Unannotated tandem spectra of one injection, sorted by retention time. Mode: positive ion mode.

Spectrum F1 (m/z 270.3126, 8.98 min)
85.1028;6
124.1217;3
127.0934;2
167.0924;3
187.9698;2
210.1087;2
230.1366;2
240.2276;2
270.3137;100

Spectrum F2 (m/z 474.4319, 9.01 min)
98.9833;100
121.0666;22
138.0896;23
139.0899;7
165.0988;14
172.0089;6
251.0547;7
267.1686;29
308.1080;7
420.2310;8
435.3601;15
436.3683;9
471.3255;19
474.4282;41

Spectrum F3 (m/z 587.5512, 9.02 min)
117.0913;4
124.0051;4
137.1312;3
175.1309;9
183.1785;3
251.0479;5
334.2416;7
411.3342;3
559.0187;5
561.2937;3
584.7221;3
585.4695;17
586.0422;9
587.5465;100

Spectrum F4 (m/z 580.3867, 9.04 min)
117.0910;35
215.1446;23
227.1983;18
255.1521;14
255.2269;13
279.2298;11
281.2627;13
281.2982;12
282.2843;12
291.2170;15
435.3611;11
496.3437;15
564.5673;11
580.3900;100

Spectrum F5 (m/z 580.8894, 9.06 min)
98.9815;22
215.1444;20
227.2088;14
244.1635;17
247.8295;18
255.2316;27
267.1748;14
277.2211;12
280.2637;21
282.2782;23
324.2856;12
579.2558;20
579.3753;13
580.8886;100

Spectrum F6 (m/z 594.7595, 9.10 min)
81.0303;24
101.0936;17
115.0741;24
117.0901;100
175.1303;37
186.1233;25
215.1423;20
233.1734;24
291.2096;11
310.3077;22
389.2488;15
591.4814;18
592.5040;16
592.5420;14

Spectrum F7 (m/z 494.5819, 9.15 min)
87.0433;6
98.9834;100
116.9934;8
123.1144;10
155.0073;7
202.9200;6
231.0920;9
242.2863;10
267.1711;16
268.1726;6
270.3092;6
277.2061;8
435.3219;7
437.2277;7

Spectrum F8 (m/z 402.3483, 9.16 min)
125.1273;5
136.0488;12
136.0892;7
137.0575;30
138.0650;5
150.0651;4
177.0902;31
360.3041;5
373.0941;7
377.3213;5
387.2360;5
400.2776;7
400.3106;25
402.3494;100

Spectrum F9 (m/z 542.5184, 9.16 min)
240.2685;19
252.2717;24
270.2781;46
288.2837;12
312.2852;12
506.4944;19
522.4926;17
523.4973;17
524.5097;74
539.4250;31
540.3771;10
540.4285;32
540.5046;19
542.5108;100

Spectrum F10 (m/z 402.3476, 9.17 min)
111.1216;8
137.0684;7
138.0629;13
148.0402;7
177.0869;12
177.1268;7
237.9828;7
243.7264;8
372.4565;12
391.7921;6
400.2589;8
400.3179;13
400.3551;6
402.3489;100

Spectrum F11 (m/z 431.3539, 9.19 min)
83.0873;14
98.9843;100
116.9941;16
131.0470;9
165.0911;44
167.0709;17
189.0916;9
193.0878;9
203.1030;7
207.0986;8
233.1551;7
429.2895;21
429.3690;36
431.3517;79

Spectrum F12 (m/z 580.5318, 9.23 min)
119.0884;34
153.1630;33
245.2267;48
296.2610;45
298.2761;45
310.3098;45
313.2100;33
561.4891;50
562.5063;41
577.3973;64
578.4581;46
578.5014;54
578.5474;34
580.5344;100

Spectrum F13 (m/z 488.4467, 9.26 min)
121.0641;51
122.0702;5
137.1312;4
138.0890;26
149.1299;4
165.0875;4
174.1512;4
183.0576;5
209.1006;4
368.3878;4
428.0750;5
468.8439;5
485.3231;4
488.4478;100

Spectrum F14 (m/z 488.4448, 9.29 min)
97.0665;7
99.0791;5
103.0567;7
121.0635;92
138.0913;15
174.0900;6
179.1063;6
201.1215;7
311.1009;5
367.3284;7
446.3498;5
485.3591;4
486.3862;12
488.4485;100

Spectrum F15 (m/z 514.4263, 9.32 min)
87.0458;7
226.9518;6
242.2472;8
256.2595;10
305.2896;6
386.3706;7
431.3440;6
493.4828;9
494.4900;18
495.4985;6
496.3995;9
512.4514;7
512.4954;11
514.4287;100

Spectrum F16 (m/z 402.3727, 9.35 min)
83.0783;6
113.1292;4
123.1098;6
168.0349;5
172.1209;4
173.1324;6
213.1754;7
274.2663;5
275.2740;4
369.3533;4
384.3862;5
385.2660;4
400.3029;4
402.3752;100

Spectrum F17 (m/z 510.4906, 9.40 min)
95.0890;9
111.1133;8
137.1358;10
151.1531;10
232.2143;8
236.2351;13
270.3085;8
283.2569;12
492.4776;69
493.4742;44
494.4818;20
508.4749;8
508.5780;100
510.4866;15

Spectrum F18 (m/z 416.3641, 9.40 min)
119.0886;7
122.0732;7
123.0815;7
147.0740;7
150.0663;25
151.0753;85
152.0793;13
160.1222;6
163.0860;7
177.0892;13
191.1083;18
205.1169;12
318.3247;7
416.3670;100

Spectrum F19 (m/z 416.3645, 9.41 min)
123.0827;7
135.0797;5
150.0686;12
151.0751;58
152.0795;22
165.0915;7
177.0868;6
191.1057;31
205.1253;8
289.1631;4
291.2339;4
331.2714;6
377.0062;4
416.3664;100

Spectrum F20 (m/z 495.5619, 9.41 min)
87.0471;3
98.9844;24
215.2122;3
240.2484;3
240.7329;3
267.1648;3
453.3492;3
455.3400;2
457.3405;6
491.2155;3
493.2308;3
493.3411;3
493.5660;4
495.5667;100

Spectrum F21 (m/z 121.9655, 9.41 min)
95.0595;7
121.9665;100

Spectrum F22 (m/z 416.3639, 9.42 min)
109.0844;3
122.0694;4
145.1008;5
150.0668;18
151.0741;78
152.0742;7
164.0789;4
191.1086;6
205.1262;4
312.2997;3
359.2966;3
387.3298;3
414.2869;4
416.3644;100

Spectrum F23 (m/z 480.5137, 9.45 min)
98.9838;5
107.0878;3
114.0897;2
182.9002;2
228.2085;2
228.2310;4
238.2403;2
240.2757;3
256.1997;3
281.2712;3
281.9854;2
321.2733;2
478.4485;2
480.5158;100

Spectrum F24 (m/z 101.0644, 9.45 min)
100.0773;14
101.0706;100

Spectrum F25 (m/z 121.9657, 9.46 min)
80.9432;7
121.9657;100

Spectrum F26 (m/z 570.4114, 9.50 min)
135.0323;55
229.0867;34
282.2851;49
284.2997;52
285.2961;34
298.9723;39
353.8154;42
550.5165;38
567.4083;42
567.4573;55
567.8604;51
568.5405;38
568.5680;47
570.4067;100

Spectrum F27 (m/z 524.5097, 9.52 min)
264.2701;13
506.4890;11
521.5794;3
522.4315;3
522.5977;100

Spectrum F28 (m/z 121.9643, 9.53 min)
83.0589;3
95.0609;4
121.9640;100

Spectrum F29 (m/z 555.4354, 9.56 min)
85.1013;6
189.0970;5
261.1650;5
264.2624;6
267.2911;5
330.2672;5
471.7736;5
536.5032;7
538.5113;6
552.3418;8
552.5106;7
553.3384;5
553.6849;6
555.4359;100

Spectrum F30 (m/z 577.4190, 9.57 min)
160.0720;9
280.2464;11
310.2784;9
324.2933;9
444.2629;9
457.3902;8
471.4331;10
527.3554;10
561.4930;9
574.4550;11
575.3064;9
575.3691;36
575.4177;56
577.4160;100

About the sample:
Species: Homo sapiens
Acquired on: maXis
Study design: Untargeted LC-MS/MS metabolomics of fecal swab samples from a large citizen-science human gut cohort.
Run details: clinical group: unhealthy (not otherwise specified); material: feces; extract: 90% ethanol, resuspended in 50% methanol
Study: AmericanGut3K dataset
Keywords: Fecal
